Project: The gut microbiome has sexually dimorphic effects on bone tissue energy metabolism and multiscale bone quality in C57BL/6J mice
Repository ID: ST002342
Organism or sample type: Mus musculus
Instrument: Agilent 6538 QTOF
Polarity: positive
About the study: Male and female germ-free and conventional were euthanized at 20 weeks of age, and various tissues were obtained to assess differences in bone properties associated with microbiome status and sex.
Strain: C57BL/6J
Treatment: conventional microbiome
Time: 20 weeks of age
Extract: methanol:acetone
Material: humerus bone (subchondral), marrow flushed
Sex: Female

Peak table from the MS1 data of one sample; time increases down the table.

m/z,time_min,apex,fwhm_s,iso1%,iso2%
168.951,19.24,3.0e3,219,-,-
126.961,19.24,2.0e3,10,-,-
110.056,19.24,1.4e3,27,-,-
133.004,19.24,1.2e3,10,-,-
126.124,19.26,2.1e3,68,-,-
134.988,19.26,1.7e3,8,-,-
204.889,19.26,9.7e2,8,-,-
150.912,19.28,2.2e3,68,-,-
114.985,19.28,1.5e3,11,-,-
106.062,19.28,1.2e3,11,-,-
102.127,19.30,1.7e3,41,-,-
270.912,19.33,1.6e3,97,-,-
231.249,19.33,1.2e3,14,-,-
230.884,19.35,5.2e3,129,-,-
191.938,19.35,1.5e3,11,-,-
305.239,19.37,1.5e3,29,-,-
290.938,19.37,9.3e2,12,-,-
158.976,19.40,3.3e3,23,-,-
143.995,19.40,2.0e3,23,-,-
120.952,19.40,1.5e3,12,-,-
210.901,19.40,1.3e3,11,-,-
215.119,19.40,1.3e3,10,-,-
100.074,19.40,1.2e3,11,-,-
115.956,19.42,8.4e3,221,-,-
108.957,19.42,4.2e3,151,-,-
240.953,19.42,2.4e3,23,-,-
126.965,19.42,2.1e3,26,-,-
126.997,19.42,2.0e3,48,-,-
109.099,19.42,1.3e3,14,-,-
114.955,19.44,4.0e3,136,-,-
152.901,19.44,2.7e3,203,-,-
1259.932,19.44,2.0e3,263,-,-
381.291,19.44,1.5e3,20,-,-
198.909,19.44,1.4e3,30,-,-
1521.955,19.44,1.4e3,199,-,-
121.968,19.44,1.3e3,20,-,-
1221.976,19.46,2.2e3,304,-,-
150.929,19.46,1.5e3,15,-,-
108.077,19.46,1.5e3,8,-,-
226.901,19.49,1.9e3,78,-,-
130.155,19.49,1.3e3,19,-,-
100.939,19.51,4.2e3,11,-,-
134.891,19.51,3.5e3,113,-,-
193.923,19.51,2.7e3,18,-,-
201.883,19.53,1.7e3,59,-,-
120.903,19.53,1.6e3,16,-,-
178.903,19.55,1.3e3,10,-,-
217.103,19.58,4.4e3,124,-,-
112.987,19.58,1.7e3,101,-,-
301.134,19.60,1.9e3,94,-,-
110.974,19.60,1.8e3,30,-,-
138.961,19.60,1.6e3,7,-,-
100.953,19.62,8.2e3,294,-,-
102.937,19.62,3.6e3,163,-,-
132.899,19.62,3.2e3,124,-,-
158.946,19.62,2.2e3,161,-,-
220.932,19.62,2.1e3,23,-,-
128.960,19.62,2.1e3,20,-,-
204.884,19.62,1.6e3,10,-,-
177.950,19.65,1.4e3,25,-,-
105.940,19.65,1.3e3,11,-,-
193.928,19.67,2.4e3,14,-,-
294.896,19.67,1.4e3,16,-,-
105.001,19.67,1.0e3,14,-,-
161.977,19.69,2.9e3,26,-,-
204.889,19.69,1.7e3,22,-,-
191.938,19.69,1.7e3,40,-,-
138.097,19.71,2.0e3,11,-,-
105.008,19.71,1.4e3,5,-,-
174.148,19.74,2.6e3,10,-,-
266.954,19.74,1.7e3,25,-,-
116.992,19.76,3.0e3,136,-,-
245.095,19.76,1.7e3,38,-,-
156.957,19.76,1.7e3,45,-,-
381.291,19.76,1.2e3,8,-,-
174.947,19.76,1.0e3,15,-,-
118.907,19.78,3.3e3,11,-,-
111.965,19.78,1.9e3,38,-,-
193.991,19.80,2.2e3,187,-,-
149.042,19.80,2.1e3,75,-,-
142.945,19.80,1.6e3,10,-,-
123.077,19.83,1.6e3,10,-,-
150.929,19.85,1.7e3,8,-,-
239.158,19.85,1.4e3,19,-,-
123.027,19.85,1.2e3,12,-,-
100.928,19.87,8.7e3,199,-,-
215.119,19.87,1.6e3,29,-,-
146.077,19.87,1.5e3,60,-,-
158.972,19.90,3.5e3,49,-,-
111.011,19.90,1.2e3,25,-,-
120.949,19.92,1.8e3,11,-,-
294.896,19.92,1.5e3,15,-,-
243.936,19.92,1.4e3,41,-,-
285.271,19.94,2.2e3,12,-,-
220.932,19.94,1.5e3,11,-,-
114.985,19.94,1.1e3,8,-,-
295.188,19.94,1.1e3,10,-,-
201.883,19.96,1.9e3,65,-,-
139.002,19.96,1.6e3,11,-,-
132.099,19.96,1.4e3,31,-,-
305.239,19.96,1.2e3,22,-,-
142.954,19.96,1.2e3,8,-,-
178.024,19.99,2.3e3,86,-,-
231.905,19.99,1.7e3,74,-,-
120.078,20.01,1.6e3,14,-,-
105.008,20.01,1.4e3,8,-,-
121.968,20.01,9.2e2,12,-,-
285.276,20.03,2.8e3,63,-,-
193.923,20.03,2.5e3,16,-,-
149.901,20.03,1.8e3,14,-,-
108.957,20.05,3.7e3,68,-,-
117.931,20.05,3.4e3,89,-,-
138.101,20.05,2.1e3,23,-,-
130.962,20.05,1.1e3,5,-,-
174.143,20.08,3.1e3,72,-,-
102.127,20.08,1.8e3,33,-,-
193.972,20.08,1.6e3,52,-,-
153.000,20.08,1.5e3,22,-,-
128.960,20.08,1.4e3,16,-,-
116.947,20.08,1.3e3,10,-,-
141.957,20.10,7.6e3,22,-,-
111.943,20.10,2.1e3,68,-,-
217.097,20.12,4.1e3,16,-,-
269.129,20.12,1.5e3,29,-,-
140.981,20.12,1.4e3,10,-,-
164.925,20.12,1.3e3,15,-,-
220.865,20.12,9.7e2,14,-,-
124.963,20.14,4.6e3,211,-,-
161.977,20.14,1.9e3,37,-,-
176.926,20.17,4.9e3,162,-,-
204.884,20.17,1.9e3,20,-,-
120.903,20.17,1.1e3,15,-,-
100.939,20.19,4.7e3,7,-,-
142.945,20.19,1.7e3,27,-,-
126.062,20.19,1.4e3,40,-,-
139.002,20.21,2.0e3,8,-,-
160.982,20.21,1.8e3,142,-,-
114.914,20.21,1.3e3,23,-,-
143.995,20.26,1.6e3,11,-,-
133.008,20.26,1.1e3,11,-,-
208.906,20.26,9.8e2,10,-,-
176.986,20.28,1.6e3,25,-,-
121.968,20.28,1.5e3,23,-,-
145.925,20.28,1.5e3,31,-,-
1559.907,20.28,1.3e3,120,-,-
191.938,20.28,1.3e3,12,-,-
266.954,20.28,1.1e3,20,-,-
158.976,20.30,2.9e3,25,-,-
105.940,20.30,2.0e3,10,-,-
138.101,20.30,1.7e3,8,-,-
111.965,20.33,1.4e3,27,-,-
100.074,20.33,1.2e3,8,-,-
285.271,20.35,2.3e3,12,-,-
149.042,20.35,2.1e3,40,-,-
138.961,20.35,1.5e3,22,-,-
215.083,20.37,1.7e3,14,-,-
149.905,20.37,1.6e3,15,-,-
226.906,20.37,1.4e3,37,-,-
239.234,20.37,1.3e3,12,-,-
161.981,20.39,1.5e3,11,-,-
114.088,20.39,1.5e3,14,-,-
116.928,20.42,4.1e3,136,-,-
134.940,20.42,3.0e3,86,-,-
215.119,20.42,1.4e3,38,-,-
110.956,20.44,1.9e3,34,-,-
156.957,20.44,1.6e3,46,-,-
150.933,20.44,1.5e3,37,-,-
108.077,20.44,1.3e3,8,-,-
138.101,20.49,2.3e3,11,-,-
240.958,20.49,1.9e3,19,-,-
294.896,20.49,1.3e3,19,-,-
250.174,20.49,1.1e3,15,-,-
141.953,20.51,7.4e3,56,-,-
240.953,20.51,1.6e3,11,-,-
1543.938,20.51,1.0e3,44,-,-
120.949,20.51,1.0e3,7,-,-
120.968,20.53,5.8e3,49,-,-
110.970,20.55,1.5e3,31,-,-
425.210,20.60,1.4e3,45,-,-
133.908,20.60,1.2e3,25,-,-
158.972,20.62,2.8e3,57,-,-
191.938,20.62,1.3e3,18,-,-
305.154,20.62,1.3e3,11,-,-
220.932,20.64,1.5e3,19,-,-
112.987,20.64,1.4e3,54,-,-
130.922,20.67,3.6e3,153,-,-
138.097,20.67,2.5e3,31,-,-
135.001,20.67,1.4e3,8,-,-
105.940,20.69,2.6e3,11,-,-
100.074,20.69,1.7e3,18,-,-
146.077,20.69,1.6e3,22,-,-
305.239,20.69,1.4e3,86,-,-
294.896,20.69,1.3e3,7,-,-
111.940,20.71,1.8e3,15,-,-
243.936,20.71,1.4e3,22,-,-
106.062,20.71,9.8e2,15,-,-
148.906,20.74,1.9e3,65,-,-
153.000,20.74,1.7e3,53,-,-
239.158,20.74,1.4e3,12,-,-
193.923,20.76,2.5e3,35,-,-
176.986,20.76,2.2e3,10,-,-
113.939,20.76,2.0e3,22,-,-
102.951,20.76,1.9e3,25,-,-
116.992,20.78,2.1e3,54,-,-
110.974,20.78,1.7e3,61,-,-
214.910,20.83,3.1e3,10,-,-
116.958,20.83,1.1e3,10,-,-
195.909,20.85,2.9e3,200,-,-
110.056,20.85,1.6e3,29,-,-
239.234,20.85,1.5e3,18,-,-
145.925,20.87,1.4e3,23,-,-
161.981,20.87,1.4e3,12,-,-
248.893,20.87,1.3e3,8,-,-
220.875,20.87,1.3e3,14,-,-
217.097,20.92,3.9e3,18,-,-
277.210,20.92,1.3e3,15,-,-
1243.958,20.94,2.9e3,210,-,-
134.988,20.94,2.5e3,44,-,-
111.943,20.94,2.2e3,31,-,-
226.906,20.94,1.3e3,5,-,-
369.345,20.94,1.2e3,41,-,-
111.965,20.94,1.1e3,19,-,-
173.076,20.94,1.0e3,10,-,-
110.067,20.98,1.5e3,38,-,-
240.953,20.98,1.5e3,15,-,-
132.936,21.01,1.6e3,34,-,-
215.083,21.01,1.3e3,11,-,-
132.099,21.01,1.3e3,18,-,-
100.939,21.03,4.1e3,22,-,-
130.998,21.03,3.6e3,147,-,-
149.905,21.03,1.7e3,19,-,-
120.952,21.03,1.3e3,12,-,-
193.972,21.03,1.3e3,31,-,-
116.958,21.03,1.3e3,11,-,-
267.261,21.05,1.3e3,38,-,-
294.896,21.05,1.1e3,10,-,-
142.945,21.08,1.6e3,34,-,-
139.002,21.08,1.6e3,10,-,-
99.998,21.08,1.3e3,22,-,-
198.909,21.08,1.2e3,12,-,-
191.938,21.08,9.6e2,10,-,-
126.965,21.12,1.9e3,31,-,-
143.995,21.12,1.3e3,22,-,-
120.964,21.17,5.4e3,10,-,-
110.956,21.17,1.7e3,11,-,-
295.188,21.17,1.3e3,26,-,-
201.883,21.17,1.1e3,10,-,-
301.134,21.19,2.1e3,27,-,-
226.901,21.21,1.2e3,8,-,-
258.247,21.23,1.4e3,22,-,-
425.210,21.26,1.8e3,25,-,-
105.068,21.26,1.6e3,15,-,-
109.099,21.26,1.5e3,29,-,-
114.088,21.28,1.5e3,61,-,-
239.234,21.28,1.1e3,16,-,-
353.263,21.30,2.9e3,223,-,-
277.210,21.30,1.2e3,12,-,-
267.113,21.30,1.1e3,25,-,-
257.242,21.33,4.7e3,316,-,-
413.261,21.33,3.6e3,80,-,-
100.074,21.33,2.3e3,11,-,-
146.077,21.33,1.6e3,53,-,-
230.884,21.33,1.3e3,18,-,-
285.276,21.35,3.9e3,30,-,-
126.062,21.35,1.5e3,33,-,-
100.942,21.35,1.3e3,15,-,-
323.221,21.35,1.0e3,11,-,-
142.974,21.37,2.8e3,11,-,-
126.997,21.37,1.1e3,25,-,-
233.109,21.37,1.1e3,15,-,-
102.053,21.39,3.3e3,151,-,-
288.918,21.39,1.1e3,22,-,-
347.125,21.39,8.0e2,11,-,-
174.148,21.42,2.6e3,12,-,-
161.977,21.42,2.4e3,14,-,-
250.174,21.42,1.4e3,52,-,-
289.119,21.42,1.3e3,15,-,-
269.129,21.42,1.3e3,26,-,-
319.219,21.42,1.2e3,15,-,-
193.159,21.42,8.6e2,16,-,-
143.995,21.44,1.2e3,18,-,-
325.231,21.44,1.1e3,12,-,-
110.056,21.46,1.3e3,31,-,-
239.234,21.46,1.3e3,10,-,-
245.127,21.46,1.0e3,22,-,-
441.287,21.46,8.7e2,5,-,-
137.106,21.48,2.3e3,19,-,-
110.067,21.48,9.9e2,25,-,-
132.099,21.51,1.2e3,25,-,-
267.119,21.53,1.4e3,10,-,-
248.893,21.60,1.2e3,31,-,-
161.101,21.60,9.3e2,8,-,-
172.093,21.62,1.2e3,20,-,-
173.076,21.67,1.8e3,33,-,-
114.951,21.67,1.6e3,25,-,-
215.124,21.67,1.3e3,18,-,-
291.187,21.67,1.1e3,11,-,-
158.070,21.67,9.1e2,10,-,-
836.537,21.71,6.0e2,11,-,-
114.088,21.73,1.4e3,10,-,-
111.943,21.78,2.2e3,30,-,-
301.134,21.78,1.7e3,23,-,-
161.106,21.78,1.3e3,15,-,-
319.219,21.78,1.0e3,11,-,-
1559.915,21.80,1.0e3,27,-,-
200.945,21.89,1.4e3,18,-,-
161.101,21.89,1.3e3,14,-,-
218.103,21.92,1.1e3,12,-,-
419.855,21.94,1.4e3,12,-,-
100.074,21.94,1.0e3,15,-,-
334.879,21.96,2.1e3,20,-,-
851.662,21.96,1.1e3,10,-,-
142.945,21.98,2.1e3,22,-,-
200.950,21.98,1.8e3,7,-,-
114.088,21.98,1.6e3,8,-,-
259.108,21.98,1.3e3,7,-,-
158.070,22.01,1.6e3,10,-,-
766.675,22.01,1.1e3,7,-,-
267.113,22.01,1.0e3,30,-,-
277.917,22.03,4.4e3,20,-,-
505.829,22.03,3.4e3,16,-,-
393.833,22.03,2.7e3,19,-,-
590.809,22.03,2.6e3,11,-,-
447.872,22.03,2.2e3,15,-,-
337.870,22.03,2.0e3,18,-,-
536.769,22.03,1.8e3,15,-,-
565.788,22.03,1.5e3,14,-,-
648.760,22.03,1.5e3,11,-,-
675.787,22.03,1.4e3,8,-,-
116.102,22.03,1.1e3,7,-,-
335.879,22.05,4.4e3,18,-,-
420.853,22.05,3.1e3,19,-,-
478.807,22.05,2.2e3,16,-,-
621.746,22.05,1.7e3,14,-,-
480.811,22.05,1.6e3,19,-,-
297.164,22.05,1.6e3,40,-,-
249.904,22.05,1.6e3,20,-,-
355.279,22.05,1.3e3,12,-,-
451.788,22.05,1.3e3,11,-,-
192.941,22.07,5.7e3,18,-,-
395.830,22.07,1.8e3,14,-,-
623.742,22.07,1.6e3,15,-,-
532.844,22.07,1.5e3,14,-,-
269.860,22.07,1.5e3,10,-,-
283.833,22.07,1.5e3,25,-,-
650.763,22.07,1.3e3,15,-,-
706.718,22.07,1.3e3,12,-,-
250.900,22.10,5.2e3,20,-,-
308.859,22.10,4.0e3,20,-,-
362.897,22.10,3.4e3,23,-,-
165.922,22.10,2.9e3,27,-,-
310.855,22.10,2.7e3,16,-,-
563.787,22.10,2.4e3,15,-,-
281.839,22.10,1.9e3,22,-,-
705.573,22.10,1.8e3,18,-,-
538.769,22.10,1.5e3,11,-,-
453.786,22.10,1.2e3,18,-,-
338.337,22.12,2.3e3,22,-,-
172.089,22.12,2.0e3,16,-,-
223.878,22.12,1.9e3,15,-,-
108.008,22.12,1.1e3,7,-,-
252.898,22.14,1.5e3,15,-,-
124.392,22.17,3.6e3,8,-,-
148.089,22.17,2.9e3,15,-,-
189.134,22.17,2.3e3,18,-,-
386.873,22.17,1.8e3,25,-,-
124.559,22.19,2.2e3,12,-,-
124.586,22.19,2.1e3,15,-,-
260.925,22.19,1.9e3,10,-,-
318.884,22.19,1.7e3,15,-,-
124.683,22.19,1.6e3,14,-,-
192.155,22.21,5.8e3,56,-,-
124.481,22.21,3.2e3,12,-,-
161.101,22.21,2.9e3,27,-,-
124.462,22.21,2.7e3,18,-,-
124.660,22.21,1.8e3,18,-,-
233.906,22.23,2.7e3,15,-,-
158.066,22.23,2.3e3,27,-,-
438.187,22.26,4.0e3,26,-,-
153.116,22.26,2.6e3,11,-,-
319.145,22.26,1.6e3,14,-,-
215.124,22.28,3.3e3,11,-,-
206.890,22.28,2.5e3,33,-,-
116.106,22.28,2.2e3,14,-,-
215.139,22.28,1.9e3,19,-,-
124.365,22.30,3.3e3,19,-,-
120.983,22.30,2.0e3,11,-,-
174.143,22.32,4.1e3,40,-,-
175.118,22.32,2.3e3,44,-,-
208.886,22.32,1.8e3,11,-,-
254.244,22.32,1.4e3,8,-,-
295.087,22.35,2.2e3,14,-,-
369.880,22.35,1.9e3,11,-,-
215.083,22.37,2.5e3,30,-,-
245.133,22.37,2.2e3,26,-,-
124.450,22.37,2.1e3,18,-,-
262.129,22.37,2.0e3,29,-,-
259.108,22.42,2.8e3,23,-,-
453.164,22.42,2.5e3,12,-,-
161.013,22.42,1.9e3,18,-,-
